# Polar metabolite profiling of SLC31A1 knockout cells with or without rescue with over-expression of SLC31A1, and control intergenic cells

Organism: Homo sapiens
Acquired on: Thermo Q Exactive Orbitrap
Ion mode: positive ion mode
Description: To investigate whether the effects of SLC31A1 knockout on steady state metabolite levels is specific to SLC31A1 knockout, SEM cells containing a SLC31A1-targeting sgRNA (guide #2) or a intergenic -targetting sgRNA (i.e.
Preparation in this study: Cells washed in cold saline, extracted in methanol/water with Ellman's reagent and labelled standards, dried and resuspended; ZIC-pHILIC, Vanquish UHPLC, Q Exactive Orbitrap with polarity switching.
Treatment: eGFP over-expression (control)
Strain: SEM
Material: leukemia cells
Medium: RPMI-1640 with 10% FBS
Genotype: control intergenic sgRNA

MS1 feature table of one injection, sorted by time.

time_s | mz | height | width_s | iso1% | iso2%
568 | 113.071 | 2.5e6 | 14 | - | -
568 | 128.082 | 2.3e6 | 14 | - | -
568 | 154.097 | 2.3e6 | 13 | - | -
568 | 95.060 | 2.1e6 | 19 | - | -
568 | 473.120 | 2.1e6 | 11 | 17 | -
568 | 129.139 | 2.1e6 | 32 | - | -
568 | 130.097 | 2.1e6 | 19 | - | -
568 | 136.087 | 2.0e6 | 16 | - | -
568 | 127.087 | 1.9e6 | 6 | - | -
568 | 139.123 | 1.9e6 | 11 | - | -
568 | 117.066 | 1.9e6 | 14 | - | -
568 | 155.093 | 1.8e6 | 14 | - | -
568 | 255.043 | 1.8e6 | 8 | - | -
568 | 309.065 | 1.7e6 | 14 | - | -
568 | 142.097 | 1.7e6 | 21 | - | -
568 | 109.076 | 1.6e6 | 14 | - | -
568 | 170.092 | 1.5e6 | 14 | - | -
568 | 138.102 | 1.5e6 | 14 | - | -
568 | 88.076 | 1.5e6 | 46 | - | -
568 | 169.108 | 1.5e6 | 14 | - | -
568 | 202.216 | 1.5e6 | 102 | - | -
568 | 152.082 | 1.5e6 | 14 | - | -
568 | 165.113 | 1.4e6 | 16 | - | -
568 | 163.098 | 1.4e6 | 13 | - | -
568 | 139.098 | 1.4e6 | 14 | - | -
568 | 150.102 | 1.4e6 | 14 | - | -
568 | 167.093 | 1.4e6 | 13 | - | -
568 | 115.087 | 1.3e6 | 16 | - | -
568 | 179.093 | 1.3e6 | 26 | - | -
568 | 166.097 | 1.3e6 | 13 | - | -
568 | 181.108 | 1.2e6 | 27 | - | -
568 | 155.129 | 1.2e6 | 13 | - | -
568 | 89.107 | 1.1e6 | 23 | - | -
568 | 168.113 | 1.1e6 | 8 | - | -
568 | 152.118 | 1.1e6 | 11 | - | -
568 | 199.071 | 1.0e6 | 16 | - | -
568 | 99.092 | 1.0e6 | 10 | - | -
568 | 141.077 | 9.9e5 | 13 | - | -
568 | 129.102 | 9.7e5 | 19 | - | -
568 | 167.129 | 9.7e5 | 21 | - | -
568 | 89.071 | 9.7e5 | 19 | - | -
568 | 115.123 | 9.6e5 | 19 | - | -
568 | 244.165 | 9.6e5 | 32 | - | -
568 | 144.077 | 9.4e5 | 13 | - | -
568 | 139.086 | 9.3e5 | 8 | - | -
568 | 184.108 | 9.1e5 | 8 | - | -
568 | 177.113 | 9.1e5 | 13 | - | -
568 | 159.076 | 9.1e5 | 8 | - | -
568 | 114.102 | 9.1e5 | 19 | - | -
568 | 249.108 | 8.9e5 | 24 | - | -
568 | 131.081 | 8.8e5 | 14 | - | -
568 | 192.124 | 8.7e5 | 37 | - | -
568 | 140.118 | 8.6e5 | 21 | - | -
568 | 187.225 | 8.6e5 | 31 | - | -
568 | 125.107 | 8.5e5 | 10 | - | -
568 | 156.113 | 8.0e5 | 11 | - | -
568 | 148.087 | 7.9e5 | 13 | - | -
568 | 168.077 | 7.8e5 | 14 | - | -
568 | 88.039 | 7.7e5 | 11 | - | -
568 | 272.172 | 7.6e5 | 22 | - | -
568 | 144.113 | 7.3e5 | 13 | - | -
568 | 182.092 | 7.0e5 | 13 | - | -
568 | 158.092 | 6.9e5 | 21 | - | -
568 | 207.124 | 6.8e5 | 11 | - | -
568 | 145.097 | 6.8e5 | 21 | - | -
568 | 220.119 | 6.6e5 | 8 | - | -
568 | 195.088 | 6.6e5 | 10 | - | -
568 | 183.124 | 6.4e5 | 21 | - | -
568 | 157.061 | 6.4e5 | 14 | - | -
568 | 134.071 | 6.4e5 | 11 | - | -
568 | 165.077 | 6.4e5 | 14 | - | -
568 | 175.098 | 6.4e5 | 14 | - | -
568 | 154.134 | 6.3e5 | 13 | - | -
568 | 196.108 | 6.3e5 | 11 | - | -
568 | 137.071 | 6.1e5 | 10 | - | -
568 | 123.091 | 6.0e5 | 11 | - | -
568 | 164.093 | 5.7e5 | 13 | - | -
568 | 171.124 | 5.5e5 | 21 | - | -
568 | 233.113 | 5.4e5 | 14 | - | -
568 | 204.124 | 5.3e5 | 16 | - | -
568 | 205.108 | 5.2e5 | 10 | - | -
568 | 179.129 | 5.0e5 | 16 | - | -
568 | 171.087 | 5.0e5 | 8 | - | -
568 | 130.134 | 4.8e5 | 13 | - | -
568 | 130.061 | 4.7e5 | 14 | - | -
568 | 100.087 | 4.7e5 | 18 | - | -
568 | 127.098 | 4.7e5 | 27 | - | -
568 | 74.024 | 4.6e5 | 11 | - | -
568 | 195.124 | 4.6e5 | 18 | - | -
568 | 170.165 | 4.5e5 | 13 | - | -
568 | 354.123 | 4.4e5 | 11 | - | -
568 | 218.103 | 4.3e5 | 10 | - | -
568 | 172.108 | 4.3e5 | 10 | - | -
568 | 294.054 | 4.3e5 | 37 | - | -
568 | 205.118 | 4.2e5 | 14 | - | -
568 | 196.156 | 4.2e5 | 21 | - | -
568 | 389.178 | 4.2e5 | 13 | - | -
568 | 119.081 | 4.1e5 | 10 | - | -
568 | 143.154 | 4.1e5 | 26 | - | -
568 | 141.102 | 4.0e5 | 21 | - | -
568 | 134.058 | 4.0e5 | 10 | - | -
568 | 223.119 | 4.0e5 | 11 | - | -
568 | 180.113 | 4.0e5 | 6 | - | -
568 | 177.077 | 3.9e5 | 8 | - | -
568 | 290.269 | 3.9e5 | 13 | - | -
568 | 188.093 | 3.8e5 | 11 | - | -
568 | 70.065 | 3.7e5 | 8 | - | -
568 | 117.139 | 3.7e5 | 38 | - | -
570 | 149.082 | 8.7e5 | 27 | - | -
571 | 177.025 | 1.0e6 | 14 | - | -
571 | 194.140 | 6.4e5 | 18 | - | -
573 | 227.148 | 7.5e5 | 11 | - | -
573 | 219.134 | 6.3e5 | 16 | - | -
575 | 86.060 | 3.3e6 | 13 | - | -
575 | 87.044 | 3.2e6 | 13 | - | -
575 | 263.087 | 1.8e6 | 11 | 12 | -
575 | 190.071 | 1.8e6 | 11 | - | -
575 | 90.091 | 1.3e6 | 18 | - | -
575 | 212.053 | 9.8e5 | 10 | - | -
575 | 101.060 | 9.5e5 | 13 | - | -
575 | 227.114 | 9.2e5 | 16 | - | -
575 | 164.067 | 6.6e5 | 40 | - | -
575 | 152.034 | 6.3e5 | 32 | - | -
575 | 172.060 | 5.4e5 | 13 | - | -
575 | 233.077 | 4.5e5 | 16 | - | -
576 | 377.050 | 6.0e5 | 11 | - | -
580 | 142.061 | 9.8e5 | 24 | - | -
580 | 100.076 | 7.7e5 | 16 | - | -
580 | 186.087 | 4.8e5 | 46 | - | -
581 | 298.097 | 2.5e6 | 8 | 16 | -
581 | 250.093 | 2.5e6 | 8 | 14 | -
581 | 161.128 | 1.3e6 | 13 | - | -
581 | 81.045 | 1.3e6 | 24 | - | -
581 | 189.087 | 1.0e6 | 13 | - | -
581 | 252.108 | 8.8e5 | 10 | - | -
581 | 537.042 | 7.3e5 | 21 | - | -
581 | 169.145 | 6.6e5 | 19 | - | -
581 | 199.144 | 6.4e5 | 6 | - | -
581 | 229.082 | 5.6e5 | 8 | - | -
581 | 152.047 | 5.0e5 | 6 | - | -
581 | 185.055 | 4.5e5 | 11 | - | -
581 | 202.155 | 4.0e5 | 18 | - | -
581 | 333.177 | 3.8e5 | 13 | - | -
583 | 247.140 | 2.4e6 | 11 | - | -
583 | 234.077 | 7.1e5 | 18 | - | -
583 | 425.044 | 4.2e5 | 11 | - | -
584 | 135.079 | 2.3e6 | 6 | - | -
584 | 238.045 | 1.6e6 | 11 | - | -
584 | 111.079 | 1.5e6 | 5 | - | -
586 | 538.135 | 1.9e6 | 8 | - | -
586 | 110.057 | 1.0e6 | 14 | - | -
586 | 192.024 | 7.1e5 | 11 | - | -
586 | 152.034 | 7.0e5 | 79 | - | -
586 | 375.090 | 4.8e5 | 8 | - | -
588 | 184.087 | 2.3e6 | 22 | - | -
588 | 421.111 | 1.6e6 | 10 | - | -
588 | 582.211 | 1.5e6 | 8 | - | -
588 | 399.130 | 1.4e6 | 6 | - | -
588 | 184.045 | 1.1e6 | 18 | - | -
588 | 148.053 | 8.6e5 | 14 | - | -
588 | 198.053 | 8.3e5 | 11 | - | -
588 | 407.115 | 4.7e5 | 8 | - | -
589 | 395.161 | 2.6e6 | 8 | - | -
589 | 98.984 | 2.4e6 | 8 | - | -
589 | 150.064 | 1.6e6 | 14 | - | -
589 | 264.047 | 1.1e6 | 24 | - | -
589 | 148.065 | 1.0e6 | 21 | - | -
589 | 263.049 | 9.9e5 | 8 | - | -
589 | 366.024 | 9.6e5 | 10 | - | -
589 | 264.054 | 9.0e5 | 21 | - | -
589 | 284.032 | 9.0e5 | 11 | - | -
589 | 405.095 | 8.2e5 | 11 | - | -
589 | 467.136 | 7.8e5 | 14 | - | -
589 | 399.075 | 7.0e5 | 13 | - | -
589 | 361.090 | 6.3e5 | 13 | - | -
589 | 166.026 | 6.2e5 | 21 | - | -
592 | 136.064 | 6.0e5 | 14 | - | -
594 | 184.060 | 2.2e6 | 19 | - | -
594 | 154.074 | 2.1e6 | 14 | - | -
594 | 148.054 | 1.6e6 | 8 | - | -
594 | 149.057 | 1.2e6 | 14 | - | -
594 | 99.092 | 7.7e5 | 16 | - | -
594 | 131.034 | 6.9e5 | 14 | - | -
594 | 85.048 | 6.7e5 | 16 | - | -
594 | 85.028 | 4.9e5 | 18 | - | -
594 | 148.012 | 4.7e5 | 11 | - | -
596 | 128.118 | 2.6e6 | 8 | - | -
596 | 86.096 | 2.6e6 | 6 | - | -
596 | 184.142 | 1.8e6 | 13 | - | -
596 | 184.092 | 1.2e6 | 10 | - | -
596 | 184.107 | 7.6e5 | 13 | - | -
596 | 164.055 | 5.1e5 | 21 | - | -
597 | 184.057 | 1.6e6 | 16 | - | -
597 | 148.067 | 1.5e6 | 16 | - | -
597 | 184.102 | 9.2e5 | 18 | - | -
597 | 184.095 | 7.4e5 | 22 | - | -
597 | 148.108 | 3.9e5 | 13 | - | -
597 | 91.736 | 3.8e5 | 21 | - | -
599 | 710.118 | 2.6e6 | 8 | - | -
599 | 98.984 | 1.8e6 | 18 | - | -
599 | 184.009 | 1.7e6 | 16 | - | -
599 | 184.089 | 1.4e6 | 16 | - | -
599 | 244.165 | 5.4e5 | 5 | - | -
599 | 118.050 | 4.9e5 | 19 | - | -
600 | 88.076 | 1.4e6 | 69 | - | -
600 | 117.102 | 1.3e6 | 10 | - | -
600 | 491.090 | 1.0e6 | 14 | - | -
600 | 129.102 | 7.0e5 | 18 | - | -
600 | 156.113 | 6.8e5 | 6 | - | -
600 | 115.123 | 6.0e5 | 32 | - | -
600 | 147.168 | 4.4e5 | 10 | - | -
600 | 145.097 | 4.3e5 | 8 | - | -
600 | 114.102 | 4.1e5 | 31 | - | -
602 | 135.079 | 1.6e6 | 8 | - | -
602 | 111.079 | 1.1e6 | 13 | - | -
602 | 276.119 | 1.0e6 | 5 | - | -
602 | 292.114 | 7.7e5 | 6 | - | -
602 | 355.068 | 4.9e5 | 8 | - | -
604 | 220.081 | 2.9e6 | 13 | - | -
604 | 159.076 | 1.9e6 | 13 | - | -
604 | 340.028 | 1.5e6 | 8 | - | -
604 | 176.103 | 1.5e6 | 18 | - | -
604 | 308.091 | 1.5e6 | 10 | - | -
604 | 306.075 | 1.3e6 | 13 | - | -
604 | 263.054 | 1.2e6 | 26 | - | -
604 | 139.055 | 1.2e6 | 11 | - | -
604 | 475.095 | 9.4e5 | 16 | - | -
604 | 231.134 | 7.3e5 | 8 | - | -
604 | 378.069 | 7.1e5 | 8 | - | -
604 | 214.091 | 7.0e5 | 27 | - | -
604 | 89.107 | 6.6e5 | 34 | - | -
604 | 537.042 | 6.1e5 | 10 | - | -
604 | 376.027 | 6.0e5 | 6 | - | -
604 | 140.011 | 5.9e5 | 19 | - | -
604 | 335.082 | 5.2e5 | 8 | - | -
604 | 194.117 | 4.0e5 | 65 | - | -
604 | 760.585 | 3.9e5 | 11 | 65 | -
604 | 128.143 | 3.8e5 | 66 | - | -
604 | 175.071 | 3.7e5 | 26 | - | -
605 | 171.113 | 2.7e6 | 29 | - | -
605 | 102.091 | 1.8e6 | 16 | - | -
605 | 104.071 | 1.6e6 | 42 | - | -
605 | 162.076 | 1.1e6 | 11 | - | -
605 | 190.071 | 1.1e6 | 21 | - | -
605 | 190.107 | 9.4e5 | 39 | - | -
605 | 208.082 | 5.0e5 | 21 | - | -
605 | 202.180 | 4.6e5 | 26 | - | -
605 | 179.082 | 4.0e5 | 13 | - | -
607 | 99.075 | 5.4e5 | 6 | - | -
608 | 176.106 | 2.1e6 | 6 | 16 | -
608 | 173.021 | 1.6e6 | 13 | - | -
608 | 125.090 | 1.0e6 | 8 | - | -
608 | 152.106 | 9.1e5 | 6 | - | -
608 | 543.025 | 6.7e5 | 16 | - | -
608 | 165.113 | 6.2e5 | 34 | - | -
608 | 153.090 | 5.1e5 | 14 | - | -
608 | 195.003 | 5.1e5 | 11 | - | -
608 | 286.066 | 3.8e5 | 21 | - | -
612 | 450.019 | 1.9e6 | 6 | - | -
612 | 489.115 | 1.5e6 | 11 | 16 | -
612 | 321.054 | 8.9e5 | 11 | - | -
612 | 228.196 | 7.8e5 | 40 | - | -
612 | 271.104 | 6.2e5 | 8 | - | -
612 | 216.985 | 4.3e5 | 8 | - | -
613 | 156.077 | 3.0e6 | 21 | 6 | -
613 | 73.076 | 2.7e6 | 6 | - | -
613 | 255.043 | 2.2e6 | 6 | - | -
613 | 309.065 | 1.6e6 | 6 | - | -
613 | 102.066 | 9.8e5 | 6 | - | -
613 | 295.049 | 9.1e5 | 6 | - | -
613 | 193.108 | 8.0e5 | 6 | - | -
613 | 197.103 | 7.3e5 | 6 | - | -
613 | 239.139 | 7.3e5 | 40 | - | -
613 | 181.108 | 6.8e5 | 6 | - | -
613 | 277.150 | 6.5e5 | 11 | - | -
613 | 209.103 | 6.3e5 | 6 | - | -
613 | 175.098 | 6.0e5 | 6 | - | -
613 | 220.119 | 5.9e5 | 10 | - | -
613 | 183.088 | 5.7e5 | 6 | - | -
613 | 191.092 | 5.5e5 | 8 | - | -
613 | 354.123 | 5.3e5 | 8 | - | -
613 | 139.086 | 5.2e5 | 32 | - | -
613 | 172.072 | 5.2e5 | 21 | - | -
613 | 184.107 | 4.8e5 | 11 | - | -
613 | 205.108 | 4.7e5 | 8 | - | -
613 | 206.104 | 4.7e5 | 8 | - | -
613 | 217.107 | 4.1e5 | 58 | - | -
613 | 223.119 | 3.9e5 | 14 | - | -
616 | 104.107 | 3.2e6 | 40 | 5 | -
618 | 245.113 | 2.5e6 | 11 | 11 | -
618 | 205.082 | 1.1e6 | 14 | - | -
618 | 259.092 | 9.9e5 | 14 | - | -
618 | 270.045 | 5.7e5 | 14 | - | -
618 | 152.047 | 3.8e5 | 39 | - | -
618 | 212.043 | 3.7e5 | 11 | - | -
620 | 630.071 | 3.1e6 | 8 | 22 | -
620 | 120.065 | 2.3e6 | 16 | - | -
620 | 138.055 | 2.2e6 | 13 | 11 | -
620 | 652.053 | 9.3e5 | 10 | - | -
620 | 422.036 | 8.2e5 | 13 | - | -
620 | 144.065 | 7.2e5 | 18 | - | -
620 | 757.089 | 6.5e5 | 13 | - | -
620 | 210.035 | 4.7e5 | 13 | - | -
620 | 166.078 | 3.7e5 | 10 | - | -
621 | 73.076 | 3.1e6 | 6 | - | -
621 | 258.110 | 1.8e6 | 6 | - | -
621 | 165.088 | 1.7e6 | 26 | - | -
621 | 405.009 | 1.3e6 | 13 | - | -
621 | 295.050 | 1.2e6 | 6 | - | -
621 | 185.055 | 1.2e6 | 13 | - | -
621 | 222.029 | 8.2e5 | 8 | - | -
621 | 159.076 | 8.1e5 | 6 | - | -
621 | 193.108 | 8.0e5 | 6 | - | -
621 | 298.097 | 7.8e5 | 6 | - | -
621 | 129.139 | 7.3e5 | 14 | - | -
621 | 112.050 | 7.2e5 | 16 | - | -
621 | 324.059 | 6.7e5 | 8 | - | -
621 | 155.081 | 6.0e5 | 44 | - | -
621 | 146.092 | 5.8e5 | 19 | - | -
621 | 234.077 | 5.6e5 | 18 | - | -
621 | 270.054 | 5.4e5 | 6 | - | -
621 | 183.088 | 5.2e5 | 6 | - | -
621 | 189.179 | 5.0e5 | 28 | - | -
621 | 132.077 | 4.8e5 | 14 | - | -
621 | 354.123 | 4.7e5 | 13 | - | -
621 | 247.093 | 4.7e5 | 16 | - | -
621 | 208.119 | 4.6e5 | 6 | - | -
621 | 126.055 | 4.5e5 | 19 | - | -
621 | 192.124 | 4.4e5 | 15 | - | -
621 | 209.103 | 4.3e5 | 6 | - | -
621 | 615.155 | 4.2e5 | 8 | - | -
621 | 211.119 | 4.0e5 | 19 | - | -
621 | 189.087 | 3.9e5 | 8 | - | -
621 | 118.079 | 3.9e5 | 16 | - | -
628 | 111.079 | 1.9e6 | 8 | - | -
628 | 153.090 | 8.2e5 | 8 | - | -
631 | 171.040 | 8.4e5 | 11 | - | -
631 | 255.009 | 4.5e5 | 11 | - | -
633 | 231.097 | 2.0e6 | 10 | 9 | -
633 | 254.087 | 1.4e6 | 10 | 8 | -
633 | 224.076 | 7.9e5 | 13 | - | -
633 | 191.066 | 6.6e5 | 15 | - | -
633 | 242.284 | 5.0e5 | 15 | - | -
633 | 277.139 | 5.0e5 | 10 | - | -
633 | 144.982 | 4.7e5 | 58 | - | -
633 | 235.092 | 4.3e5 | 15 | - | -
633 | 112.039 | 3.7e5 | 40 | - | -
641 | 152.106 | 2.9e6 | 15 | 7 | -
641 | 153.090 | 1.8e6 | 27 | - | -
641 | 209.003 | 1.7e6 | 15 | - | -
641 | 142.026 | 1.3e6 | 11 | - | -
641 | 94.053 | 9.4e5 | 8 | - | -
641 | 154.990 | 7.2e5 | 29 | - | -
641 | 164.008 | 5.5e5 | 8 | - | -
641 | 252.993 | 5.3e5 | 19 | - | -
641 | 428.085 | 4.8e5 | 10 | - | -
641 | 112.063 | 4.7e5 | 34 | - | -
641 | 72.068 | 4.3e5 | 13 | - | -
646 | 85.076 | 2.0e6 | 11 | - | -
646 | 221.077 | 6.4e5 | 15 | - | -
647 | 263.124 | 3.3e6 | 11 | 9 | -
647 | 135.079 | 3.0e6 | 8 | - | -
647 | 101.071 | 2.9e6 | 11 | - | -
647 | 73.076 | 2.6e6 | 8 | - | -
647 | 87.092 | 1.8e6 | 11 | - | -
647 | 103.087 | 1.7e6 | 11 | - | -
647 | 97.076 | 1.2e6 | 11 | - | -
647 | 75.055 | 7.4e5 | 11 | - | -
647 | 89.071 | 6.7e5 | 11 | - | -
647 | 87.055 | 6.6e5 | 15 | - | -
647 | 144.077 | 6.5e5 | 10 | - | -
647 | 103.050 | 4.9e5 | 8 | - | -
649 | 154.097 | 1.8e6 | 11 | 9 | -
649 | 255.043 | 1.8e6 | 8 | - | -
649 | 126.102 | 1.8e6 | 11 | - | -
649 | 126.066 | 1.7e6 | 8 | - | -
649 | 117.066 | 1.7e6 | 8 | - | -
649 | 155.093 | 1.3e6 | 8 | - | -
649 | 114.066 | 1.3e6 | 8 | - | -
649 | 113.071 | 1.2e6 | 11 | - | -
649 | 309.065 | 1.2e6 | 8 | - | -
649 | 128.082 | 1.1e6 | 10 | - | -
649 | 102.066 | 1.1e6 | 10 | - | -
649 | 99.055 | 1.1e6 | 32 | - | -
649 | 335.074 | 1.0e6 | 11 | 16 | -
649 | 150.998 | 9.8e5 | 13 | - | -
649 | 141.077 | 9.2e5 | 8 | - | -
649 | 295.050 | 9.1e5 | 8 | - | -
649 | 141.066 | 8.5e5 | 15 | - | -
649 | 131.081 | 8.5e5 | 8 | - | -
649 | 128.118 | 8.2e5 | 11 | - | -
649 | 142.061 | 7.8e5 | 10 | - | -
649 | 153.113 | 7.7e5 | 8 | - | -
649 | 354.123 | 7.6e5 | 8 | - | -
649 | 166.097 | 7.6e5 | 10 | - | -
649 | 123.066 | 7.5e5 | 8 | - | -
649 | 129.066 | 7.5e5 | 11 | - | -
649 | 169.108 | 7.3e5 | 8 | - | -
649 | 158.092 | 7.0e5 | 10 | - | -
649 | 115.087 | 7.0e5 | 10 | - | -
